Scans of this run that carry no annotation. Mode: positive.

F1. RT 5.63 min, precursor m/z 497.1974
(497.1989 100) (233.0873 11) (381.1096 9) (105.0391 3) (261.1167 3) (382.1155 3)
(149.0669 3) (285.0766 2) (157.0900 2) (283.1830 2)

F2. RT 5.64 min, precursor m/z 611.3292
(611.3292 100) (423.2160 22) (437.2279 13) (337.1165 12) (609.3398 12) (227.1379 8)
(424.2259 7) (211.1044 6) (365.1548 5) (399.0918 4)

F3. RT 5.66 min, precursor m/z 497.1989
(497.1986 100) (233.0883 26) (381.1112 24) (382.1132 6) (305.1112 3) (234.0919 3)
(149.0663 1) (105.0378 1) (495.3279 1) (157.0883 1)

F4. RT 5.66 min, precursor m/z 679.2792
(365.1507 100) (337.1180 48) (366.1558 24) (338.1224 9) (367.1644 3) (337.2496 3)
(383.1874 2) (385.2051 2) (351.1779 2) (243.1112 2)

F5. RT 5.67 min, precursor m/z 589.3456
(227.1377 100) (383.2247 50) (401.2352 46) (189.1217 38) (379.1324 35) (125.1015 30)
(133.0924 29) (337.1079 24) (171.1112 23) (245.1518 21)

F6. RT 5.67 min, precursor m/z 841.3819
(841.3805 100) (781.3569 32) (782.3548 14) (721.3338 13) (339.2088 8) (661.3107 6)
(722.3351 6) (279.1846 5) (601.2893 4) (783.3553 4)

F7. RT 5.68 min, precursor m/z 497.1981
(497.1984 100) (233.0878 37) (381.1092 36) (382.1148 9) (277.0806 6) (234.0924 4)
(129.0574 2) (149.0672 2) (157.0914 1) (305.1136 1)

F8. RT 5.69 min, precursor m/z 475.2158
(149.0658 100) (105.0380 25) (163.0827 19) (429.3571 12) (149.0327 10) (150.0682 8)
(473.3297 8) (257.1107 7) (361.1429 5) (430.3566 5)

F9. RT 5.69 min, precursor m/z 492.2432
(149.0656 100) (163.0822 25) (105.0378 21) (381.1111 19) (233.0876 13) (277.0797 11)
(149.0292 10) (150.0692 8) (193.0934 8) (334.1110 7)

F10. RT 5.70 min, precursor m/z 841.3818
(841.3801 100) (781.3564 33) (782.3597 16) (721.3354 12) (661.3108 6) (339.2090 6)
(722.3365 6) (279.1852 5) (601.2845 4) (783.3642 3)

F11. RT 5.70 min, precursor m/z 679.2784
(365.1512 100) (337.1188 48) (366.1542 25) (335.2330 12) (338.1210 11) (363.2305 8)
(367.2226 7) (383.1918 4) (367.1712 3) (369.2063 3)

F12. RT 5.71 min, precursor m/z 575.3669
(227.1375 100) (189.1203 78) (387.2538 65) (337.1194 59) (125.1017 51) (245.1494 45)
(369.2415 40) (171.1082 39) (365.1507 32) (261.1204 31)

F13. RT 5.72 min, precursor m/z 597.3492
(597.3491 100) (595.3674 19) (409.2363 19) (437.2318 9) (211.1037 7) (410.2388 7)
(407.0743 4) (227.1364 3) (189.1210 3) (125.1028 3)

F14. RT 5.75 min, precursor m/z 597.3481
(595.3704 100) (597.3491 93) (409.2309 20) (407.0690 19) (371.2237 15) (594.3610 15)
(125.1024 11) (227.1371 10) (337.1214 10) (215.0314 8)

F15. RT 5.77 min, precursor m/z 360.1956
(163.0818 100) (105.0378 67) (121.0338 13) (164.0844 9) (106.0412 7) (197.0203 6)
(179.0758 6) (207.1460 4) (139.1151 3) (111.0507 3)

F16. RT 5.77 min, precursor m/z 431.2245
(133.0707 100) (119.0904 74) (135.0861 65) (107.0895 21) (147.0715 9) (105.0376 7)
(129.0602 7) (429.3181 7) (134.0725 7) (215.0314 5)

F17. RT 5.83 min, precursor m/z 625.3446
(622.0540 100) (625.3445 83) (437.2323 24) (623.0564 23) (540.0270 12) (211.1030 6)
(438.2345 6) (478.0060 6) (558.0388 4) (310.1906 4)

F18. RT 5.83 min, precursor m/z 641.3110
(335.2335 100) (337.1198 40) (641.3117 40) (453.1979 31) (227.1364 23) (471.2108 20)
(331.2033 19) (295.2382 15) (336.2351 13) (324.1604 12)

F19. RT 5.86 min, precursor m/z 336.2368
(336.2369 100) (294.2558 94) (105.0384 83) (247.0959 63) (149.0674 62) (215.0316 40)
(276.2456 31) (259.1807 23) (197.0212 22) (295.2555 21)

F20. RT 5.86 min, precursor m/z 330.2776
(149.0658 100) (105.0380 24) (247.0960 14) (229.0858 9) (109.1049 7) (95.0887 6)
(81.0745 5) (91.0581 5) (121.1064 5) (231.0985 4)

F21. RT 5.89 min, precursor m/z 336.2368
(105.0359 100) (215.0322 84) (149.0667 65) (197.0210 45) (336.2350 43) (285.0739 30)
(151.0753 26) (150.0695 25) (267.0638 25) (179.0094 24)

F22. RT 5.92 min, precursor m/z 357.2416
(105.0380 100) (163.0819 95) (121.0335 65) (179.0780 47) (127.1167 14) (355.2958 13)
(161.0661 12) (180.0797 9) (215.0317 9) (157.0913 8)

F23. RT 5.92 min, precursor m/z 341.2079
(105.0381 100) (163.0823 85) (341.2066 11) (149.0652 6) (164.0850 5) (106.0412 5)
(317.1733 4) (119.0905 3) (107.0923 3) (121.1063 3)

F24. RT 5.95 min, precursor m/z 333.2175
(149.0660 100) (105.0379 26) (150.0697 10) (247.0939 7) (229.0853 3) (333.2183 3)
(215.0291 3) (106.0413 3) (231.0969 2) (331.1980 2)

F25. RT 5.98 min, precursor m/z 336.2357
(105.0380 100) (149.0657 94) (215.0308 76) (197.0199 47) (179.0087 27) (150.0695 19)
(160.9976 12) (285.0755 12) (267.0647 11) (106.0414 9)

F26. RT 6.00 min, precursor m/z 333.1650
(149.0656 100) (105.0379 29) (150.0690 11) (215.0308 5) (197.0201 3) (106.0412 3)
(179.0086 2) (95.0529 1)

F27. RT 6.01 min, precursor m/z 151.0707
(105.0394 100) (95.0531 33) (77.0422 25) (149.0655 19) (106.0428 16) (96.0567 4)
(78.0457 3)

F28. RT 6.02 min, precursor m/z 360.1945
(149.0656 100) (105.0386 28) (201.1562 11) (150.0696 10) (163.0810 7) (343.2655 4)
(97.1063 4) (217.1533 3) (109.1074 3) (121.0330 3)

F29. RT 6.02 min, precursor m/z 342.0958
(105.0380 100) (149.0657 68) (239.0094 24) (283.0373 23) (150.9901 20) (212.9928 18)
(195.0176 13) (169.0015 10) (231.0043 8) (106.0410 8)

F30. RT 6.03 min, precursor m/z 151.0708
(105.0394 100) (95.0531 36) (77.0423 27) (149.0656 18) (106.0428 16) (96.0565 4)
(78.0455 3) (107.0439 1)

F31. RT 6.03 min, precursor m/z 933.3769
(619.2491 100) (620.2521 36) (637.2594 11) (621.2504 11) (469.0655 8) (638.2639 4)
(622.2526 2) (451.0555 2) (470.0688 2) (623.2428 1)

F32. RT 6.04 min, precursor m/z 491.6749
(334.1098 100) (149.0657 67) (105.0379 43) (475.1254 30) (371.0945 14) (335.1126 13)
(215.0310 12) (389.1059 10) (285.0758 10) (476.1287 8)

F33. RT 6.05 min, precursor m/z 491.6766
(334.1107 100) (149.0662 79) (105.0381 53) (475.1261 33) (371.0954 15) (215.0316 15)
(285.0767 12) (335.1138 12) (389.1069 11) (476.1300 10)

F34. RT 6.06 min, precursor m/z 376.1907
(149.0661 100) (105.0381 20) (150.0693 10) (106.0412 1)

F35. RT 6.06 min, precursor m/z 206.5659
(105.0391 100) (197.0209 73) (179.0091 40) (150.9906 21) (95.0539 20) (160.9976 15)
(77.0415 8) (169.0008 7) (117.0070 4) (151.9941 4)

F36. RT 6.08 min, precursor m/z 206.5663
(105.0396 100) (197.0206 90) (179.0081 42) (150.9902 33) (160.9966 17) (95.0537 16)
(77.0439 10) (117.0065 9) (169.0021 8) (56.9699 6)

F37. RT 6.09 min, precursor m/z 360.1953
(149.0670 100) (105.0381 44) (163.0822 22) (150.0683 11) (106.0414 3) (164.0850 2)
(215.0282 2) (95.0501 2) (149.1380 1)

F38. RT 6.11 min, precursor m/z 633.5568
(149.0661 100) (281.2596 17) (299.2696 13) (263.2491 12) (150.0703 10) (337.1185 9)
(245.2350 8) (334.1100 6) (279.2442 4) (105.0383 3)

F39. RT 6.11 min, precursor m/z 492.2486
(334.1111 100) (149.0666 71) (105.0381 45) (475.1259 27) (215.0319 13) (371.0964 12)
(389.1068 11) (335.1134 10) (285.0773 9) (150.0700 8)

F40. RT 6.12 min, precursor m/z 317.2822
(149.0662 100) (105.0382 38) (150.0699 10) (106.0418 3) (151.0720 1)

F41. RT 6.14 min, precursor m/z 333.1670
(149.0662 100) (105.0383 31) (150.0700 11) (215.0320 8) (197.0205 6) (106.0417 3)
(179.0090 3) (285.0764 1) (95.0534 1)

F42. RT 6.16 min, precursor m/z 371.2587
(149.0665 100) (125.1007 64) (245.0793 52) (97.1060 40) (263.0923 37) (105.0394 37)
(371.2639 24) (189.1209 22) (107.0909 21) (171.1096 20)

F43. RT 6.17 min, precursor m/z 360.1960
(163.0823 100) (105.0383 89) (149.0663 55) (215.0329 27) (197.0205 22) (285.0773 19)
(179.0101 15) (106.0446 14) (335.2026 12) (164.0855 12)

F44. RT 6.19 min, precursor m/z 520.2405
(149.0664 100) (184.0815 25) (105.0384 13) (150.0695 10) (334.1117 9) (193.0942 7)
(337.1401 4) (99.0478 2) (475.1254 2) (185.0838 2)

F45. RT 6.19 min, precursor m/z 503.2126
(149.0664 100) (105.0385 13) (150.0703 12) (282.0972 5) (193.0947 4) (99.0486 3)
(337.1422 2) (285.0783 1) (106.0415 1)

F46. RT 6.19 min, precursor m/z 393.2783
(393.2780 100) (335.2056 11) (373.2399 7) (353.2166 5) (149.0626 4) (336.2135 4)
(165.0609 4) (391.2563 3) (355.2345 3) (149.0300 3)

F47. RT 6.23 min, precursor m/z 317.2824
(149.0665 100) (105.0385 38) (150.0699 10) (106.0419 3) (95.0895 3) (109.1064 2)
(81.0746 2) (95.0537 1) (133.1071 1) (155.1509 1)

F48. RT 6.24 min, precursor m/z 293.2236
(293.2237 100) (95.0530 71) (151.1188 41) (163.1189 25) (121.0705 15) (149.1034 15)
(165.1347 13) (91.0583 12) (81.0753 12) (223.1424 12)

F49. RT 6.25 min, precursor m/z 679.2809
(365.1521 100) (337.1192 48) (366.1544 26) (338.1222 9) (367.1596 3) (383.1681 2)
(149.0679 2) (339.1257 1) (367.2207 1) (245.0581 1)

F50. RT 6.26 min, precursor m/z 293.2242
(151.1185 100) (293.2240 62) (95.0541 18) (152.1216 12) (165.1343 8) (81.0367 7)
(95.0897 6) (133.1082 5) (105.0744 4) (131.0912 4)

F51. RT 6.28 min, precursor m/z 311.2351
(149.0661 100) (105.0384 43) (293.2242 13) (81.0742 4) (215.0335 4) (294.2290 3)
(233.0797 3) (109.1048 3) (135.1229 2) (83.0889 2)

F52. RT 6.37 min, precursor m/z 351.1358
(351.1356 100) (151.1177 13) (105.0376 10) (329.2104 9) (149.0674 9) (81.0738 9)
(119.0549 7) (311.1986 7) (91.0579 7) (165.1352 7)

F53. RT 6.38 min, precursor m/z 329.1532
(149.0663 100) (163.0829 33) (105.0382 28) (119.0541 26) (91.0584 4) (150.0700 3)
(164.0855 3) (120.0592 2) (156.1463 2) (121.1075 2)

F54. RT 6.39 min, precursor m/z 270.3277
(270.3279 100) (158.1972 33) (159.2003 4) (156.1810 3) (135.1211 3) (130.1629 2)
(95.0901 2)

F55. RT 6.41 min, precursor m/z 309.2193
(193.1310 100) (194.1342 13) (123.0499 12) (179.1148 6) (81.0387 3) (165.0975 2)
(105.0752 2) (180.1206 2) (131.0936 2) (119.0911 2)

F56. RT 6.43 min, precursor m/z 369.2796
(151.1188 100) (277.2286 51) (165.1332 32) (81.0377 26) (95.0534 23) (137.0069 23)
(105.0733 22) (133.1075 21) (147.1239 19) (107.0905 19)

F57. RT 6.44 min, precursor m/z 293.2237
(165.0990 100) (179.1496 19) (151.1186 14) (193.1296 12) (293.2202 9) (91.0577 9)
(81.0750 9) (149.1039 9) (166.1016 8) (197.0181 7)

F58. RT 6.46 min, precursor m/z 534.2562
(149.0664 100) (150.0697 10) (193.0940 9) (105.0380 9) (113.0648 3) (351.1600 3)
(347.1259 1) (307.1326 1) (417.1713 1)

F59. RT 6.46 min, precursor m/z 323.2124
(137.0059 100) (155.0174 13) (109.0100 11) (138.0095 4) (211.0826 3) (105.0395 1)

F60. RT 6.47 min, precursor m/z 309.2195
(165.0980 100) (179.1148 16) (193.1318 13) (166.1013 9) (105.0378 6) (263.2147 4)
(149.0676 4) (151.1174 4) (291.2078 3) (107.0886 3)

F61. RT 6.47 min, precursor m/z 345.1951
(105.0382 100) (163.0831 93) (345.1943 40) (289.1287 22) (106.0415 9) (164.0869 9)
(215.0519 7) (233.0646 5) (149.0684 4) (197.0197 2)

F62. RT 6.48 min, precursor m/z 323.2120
(137.0060 100) (155.0188 14) (109.0107 12) (211.0852 4) (149.1375 2) (105.0376 2)
(215.0335 2) (83.0554 2)

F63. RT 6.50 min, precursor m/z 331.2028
(149.0662 100) (105.0384 24) (150.0694 11) (106.0410 3) (95.0549 2) (215.0338 2)
(331.2058 1) (197.0222 1) (163.0837 1)

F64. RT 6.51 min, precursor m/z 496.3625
(184.0816 100) (496.3615 20) (104.1120 20) (313.2906 6) (86.1015 6) (125.0054 5)
(478.3547 5) (185.0833 3) (125.1028 3) (127.1203 3)

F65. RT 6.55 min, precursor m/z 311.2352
(149.0661 100) (105.0379 38) (125.0647 22) (165.0981 10) (111.0499 9) (193.1314 9)
(139.0821 6) (247.2150 6) (126.0688 4) (81.0726 4)

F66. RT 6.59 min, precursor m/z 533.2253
(503.1605 100) (105.0384 95) (362.1443 81) (163.0829 72) (504.1640 30) (215.0329 13)
(521.1710 12) (399.1302 10) (363.1474 10) (164.0867 9)

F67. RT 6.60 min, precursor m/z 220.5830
(215.0323 100) (105.0391 90) (197.0212 61) (150.9905 59) (169.0029 31) (179.0115 24)
(95.0530 20) (160.9996 16) (209.0356 8) (77.0415 7)

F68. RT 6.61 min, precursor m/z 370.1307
(105.0385 100) (163.0828 40) (253.0265 18) (209.0341 14) (106.0420 8) (212.9972 7)
(150.9904 7) (277.2260 4) (95.0535 4) (317.0290 3)

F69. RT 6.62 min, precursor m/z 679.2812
(337.1193 100) (365.1521 64) (338.1234 19) (366.1553 15) (339.1246 3) (335.2324 2)
(367.1599 2) (353.2134 1)

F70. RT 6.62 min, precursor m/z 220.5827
(105.0384 100) (215.0325 77) (197.0214 52) (150.9919 32) (95.0538 23) (179.0082 23)
(77.0435 16) (169.0015 16) (160.9966 14) (106.0421 9)

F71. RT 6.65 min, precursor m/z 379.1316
(163.0830 100) (105.0385 74) (164.0862 12) (106.0428 7) (379.1288 4) (163.0432 3)
(335.2036 3) (337.2147 2) (215.0304 2) (161.1071 2)

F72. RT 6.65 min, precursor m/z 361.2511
(163.0827 100) (105.0380 89) (164.0864 16) (106.0405 7) (215.0309 4) (149.0680 4)
(179.0088 3) (197.0214 3) (161.0016 3)

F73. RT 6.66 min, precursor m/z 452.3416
(155.0773 100) (163.1402 35) (157.0925 30) (145.1284 28) (317.2093 24) (89.0642 17)
(217.1154 16) (111.0492 13) (173.0880 11) (255.1702 10)

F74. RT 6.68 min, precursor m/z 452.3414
(155.0776 100) (163.1409 38) (317.2098 26) (145.1290 25) (89.0643 22) (157.0938 20)
(217.1177 17) (295.0861 14) (173.0887 14) (105.0390 13)

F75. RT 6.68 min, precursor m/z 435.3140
(155.0770 100) (157.0942 18) (173.0882 13) (111.0490 12) (105.0366 12) (163.1403 12)
(89.0626 9) (145.1292 9) (217.1152 8) (149.0681 7)

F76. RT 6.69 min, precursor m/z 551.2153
(149.0664 100) (105.0385 12) (150.0701 10) (193.0942 6) (163.0834 2) (106.0424 1)

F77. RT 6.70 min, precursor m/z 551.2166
(149.0666 100) (105.0388 10) (150.0696 10) (193.0955 6) (163.0830 4) (333.1103 1)
(106.0413 1) (548.4079 1)

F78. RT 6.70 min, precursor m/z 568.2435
(149.0666 100) (150.0701 11) (105.0387 11) (193.0946 9) (227.1862 5) (233.0883 4)
(199.1902 4) (340.2769 3) (381.1114 2) (565.3268 2)

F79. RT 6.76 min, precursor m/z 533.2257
(163.0833 100) (105.0386 94) (503.1612 77) (362.1450 74) (399.1302 55) (521.1725 31)
(301.1240 27) (504.1644 25) (381.1193 15) (215.0329 14)

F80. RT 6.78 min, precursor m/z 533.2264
(163.0834 100) (105.0387 88) (503.1620 80) (362.1453 66) (399.1306 51) (301.1237 29)
(504.1650 26) (521.1733 25) (215.0327 14) (381.1205 13)

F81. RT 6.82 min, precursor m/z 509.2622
(163.0833 100) (105.0385 86) (503.1619 84) (362.1461 83) (399.1309 56) (301.1241 36)
(504.1645 24) (215.0325 18) (400.1344 15) (381.1181 15)

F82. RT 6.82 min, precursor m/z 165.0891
(105.0406 100) (95.0538 34) (77.0431 24) (106.0436 16) (96.0572 4) (78.0467 3)
(163.0830 2)

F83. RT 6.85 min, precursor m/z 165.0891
(105.0403 100) (95.0538 30) (77.0429 26) (106.0437 14) (96.0575 4) (78.0455 2)
(79.0578 1)

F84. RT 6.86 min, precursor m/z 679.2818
(365.1526 100) (337.1200 34) (366.1558 24) (338.1239 7) (133.0918 4) (337.2190 3)
(367.1587 3) (89.0636 2) (177.1194 2) (243.1119 2)

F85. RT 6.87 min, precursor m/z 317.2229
(149.0664 100) (105.0382 37) (150.0698 10) (317.2228 5) (106.0420 3) (77.0415 1)
(95.0916 1) (151.0717 1) (121.1098 1)

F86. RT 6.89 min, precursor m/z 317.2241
(149.0668 100) (105.0385 36) (150.0705 10) (317.2226 2) (106.0416 2)

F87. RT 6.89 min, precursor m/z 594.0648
(133.0922 100) (177.1213 55) (89.0643 52) (247.2170 52) (121.0705 44) (407.2220 36)
(291.2466 31) (451.2502 29) (144.0846 29) (495.2780 28)

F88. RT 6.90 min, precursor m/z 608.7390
(605.4527 100) (133.0924 67) (606.4545 55) (177.1214 34) (89.0643 33) (247.2179 28)
(317.2238 26) (121.0712 22) (144.0842 21) (451.2509 20)

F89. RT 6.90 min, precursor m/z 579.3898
(133.0923 100) (89.0643 70) (247.2173 66) (121.0704 55) (177.1209 52) (451.2518 39)
(291.2448 35) (407.2228 34) (495.2803 29) (144.0837 25)

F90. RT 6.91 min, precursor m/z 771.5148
(771.5042 100) (133.0933 24) (177.1221 13) (247.2195 13) (89.0647 12) (291.2467 11)
(768.4943 11) (769.0016 11) (769.5068 7) (144.0848 6)

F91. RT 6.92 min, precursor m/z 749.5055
(133.0931 100) (247.2191 61) (746.4803 55) (291.2479 53) (177.1220 50) (89.0651 49)
(746.9867 45) (747.4914 30) (144.0851 26) (121.0710 24)

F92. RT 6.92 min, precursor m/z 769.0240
(133.0932 100) (247.2189 61) (291.2479 56) (177.1221 54) (89.0646 46) (144.0852 22)
(121.0713 21) (166.0995 18) (165.1000 17) (221.1511 16)

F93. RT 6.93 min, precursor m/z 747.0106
(133.0933 100) (247.2188 63) (177.1221 56) (291.2479 47) (89.0650 46) (144.0854 24)
(121.0713 20) (166.0997 20) (451.2552 19) (165.0999 18)

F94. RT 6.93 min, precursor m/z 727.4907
(133.0932 100) (247.2196 60) (724.4653 58) (89.0649 51) (177.1216 49) (291.2478 47)
(724.9693 46) (725.4763 25) (121.0712 23) (144.0856 23)

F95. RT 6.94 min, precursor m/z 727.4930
(133.0942 100) (724.4713 66) (247.2210 63) (89.0657 59) (724.9750 55) (291.2497 48)
(177.1230 48) (144.0859 29) (725.4782 29) (121.0724 28)

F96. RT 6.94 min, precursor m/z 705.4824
(365.1581 100) (133.0941 37) (702.4568 28) (247.2205 25) (702.9589 21) (177.1230 19)
(366.1617 19) (89.0655 18) (291.2498 18) (703.4628 11)

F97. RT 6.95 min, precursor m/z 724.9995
(133.0941 100) (247.2206 65) (89.0653 51) (291.2497 46) (177.1230 46) (121.0723 26)
(144.0859 24) (166.1005 22) (451.2595 21) (165.1008 17)

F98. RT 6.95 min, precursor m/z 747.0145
(133.0941 100) (247.2207 64) (177.1229 52) (291.2498 50) (89.0654 49) (166.1012 27)
(144.0862 27) (121.0723 20) (451.2582 19) (165.1012 17)

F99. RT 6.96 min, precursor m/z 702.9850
(133.0942 100) (365.1580 85) (247.2206 69) (89.0656 53) (177.1232 51) (291.2490 51)
(121.0725 30) (144.0859 25) (166.1011 23) (407.2293 20)

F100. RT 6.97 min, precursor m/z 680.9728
(133.0944 100) (365.1587 95) (247.2212 70) (89.0658 62) (177.1236 57) (291.2503 47)
(337.1258 37) (121.0727 31) (144.0860 27) (451.2585 27)

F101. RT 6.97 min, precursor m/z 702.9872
(133.0946 100) (365.1586 97) (247.2215 74) (89.0658 65) (177.1235 56) (291.2497 49)
(144.0868 33) (121.0727 30) (451.2583 28) (165.1018 24)

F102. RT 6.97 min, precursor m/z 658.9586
(133.0947 100) (247.2213 76) (89.0656 59) (177.1235 53) (291.2501 48) (121.0725 34)
(144.0865 31) (451.2582 25) (407.2285 22) (147.0901 22)

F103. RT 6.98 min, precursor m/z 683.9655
(133.0947 100) (680.9461 86) (680.4435 72) (247.2215 66) (89.0657 52) (291.2504 49)
(177.1234 49) (681.4479 36) (144.0864 35) (121.0731 29)

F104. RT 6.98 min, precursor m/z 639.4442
(636.4143 100) (133.0947 75) (636.9169 69) (247.2215 48) (89.0657 43) (177.1238 35)
(637.4178 33) (121.0726 31) (291.2507 27) (144.0867 21)

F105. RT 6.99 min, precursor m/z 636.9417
(133.0941 100) (247.2206 80) (89.0654 64) (177.1235 50) (291.2490 47) (121.0721 40)
(144.0861 30) (451.2582 27) (407.2296 26) (166.1010 22)

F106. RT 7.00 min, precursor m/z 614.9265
(133.0941 100) (247.2207 71) (89.0651 64) (121.0721 52) (177.1224 50) (291.2494 46)
(144.0860 32) (166.1009 28) (451.2558 28) (407.2275 24)

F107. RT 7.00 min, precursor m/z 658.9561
(133.0939 100) (365.1585 65) (247.2198 64) (89.0654 57) (177.1236 52) (291.2495 46)
(121.0722 35) (451.2562 29) (144.0860 29) (407.2286 23)

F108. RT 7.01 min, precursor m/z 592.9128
(133.0940 100) (247.2209 79) (89.0656 69) (121.0722 53) (177.1225 47) (291.2493 43)
(451.2567 32) (165.1015 29) (144.0864 26) (407.2286 26)

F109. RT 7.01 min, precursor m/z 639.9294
(639.9233 100) (133.0942 20) (636.9147 18) (636.4117 15) (89.0652 11) (177.1231 10)
(247.2214 10) (637.4147 9) (291.2501 8) (121.0720 7)

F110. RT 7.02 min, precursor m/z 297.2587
(169.1317 100) (95.0908 37) (155.1519 30) (81.0751 27) (109.1072 23) (135.1248 19)
(93.0759 11) (170.1356 11) (121.1074 11) (79.0596 9)

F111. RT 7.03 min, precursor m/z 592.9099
(133.0933 100) (247.2196 71) (89.0648 58) (177.1223 56) (121.0717 42) (279.2465 38)
(291.2485 36) (144.0858 32) (147.0890 25) (451.2540 24)

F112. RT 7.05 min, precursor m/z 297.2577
(169.1313 100) (95.0909 44) (81.0742 28) (109.1070 25) (155.1508 23) (135.1244 19)
(183.1488 13) (107.0908 12) (93.0752 10) (170.1346 9)

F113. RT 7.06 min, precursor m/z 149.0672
(105.0397 100) (95.0549 32) (77.0434 18) (149.0692 15) (106.0449 5)

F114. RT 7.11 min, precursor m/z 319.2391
(319.2391 100) (149.0661 16) (150.0693 13) (151.0734 11) (153.1334 9) (105.0387 8)
(106.0415 7) (89.0632 6) (251.0905 6) (317.2092 6)

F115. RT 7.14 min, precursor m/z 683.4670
(683.4651 100) (366.1573 22) (365.1543 18) (133.0926 9) (338.1247 9) (337.1206 9)
(89.0645 5) (177.1203 5) (367.1631 4) (680.4355 4)

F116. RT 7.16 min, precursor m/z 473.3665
(473.3708 100) (133.0937 3) (177.1208 3) (427.3469 3) (89.0654 3) (381.3372 2)
(471.3153 2) (449.1844 2) (251.0909 2) (105.0387 1)

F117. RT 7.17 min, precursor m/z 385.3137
(385.3142 100) (251.0931 3) (277.1107 3) (207.0662 3) (321.1447 2) (362.2563 2)
(233.0880 1) (271.1460 1) (383.2594 1) (233.0643 1)

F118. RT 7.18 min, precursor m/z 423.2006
(423.2001 100) (301.1577 40) (420.3032 25) (371.2316 14) (421.3066 9) (302.1617 8)
(353.2198 6) (181.0001 4) (105.0381 4) (163.0863 3)

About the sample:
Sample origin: Homo sapiens
Mass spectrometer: maXis
Preparation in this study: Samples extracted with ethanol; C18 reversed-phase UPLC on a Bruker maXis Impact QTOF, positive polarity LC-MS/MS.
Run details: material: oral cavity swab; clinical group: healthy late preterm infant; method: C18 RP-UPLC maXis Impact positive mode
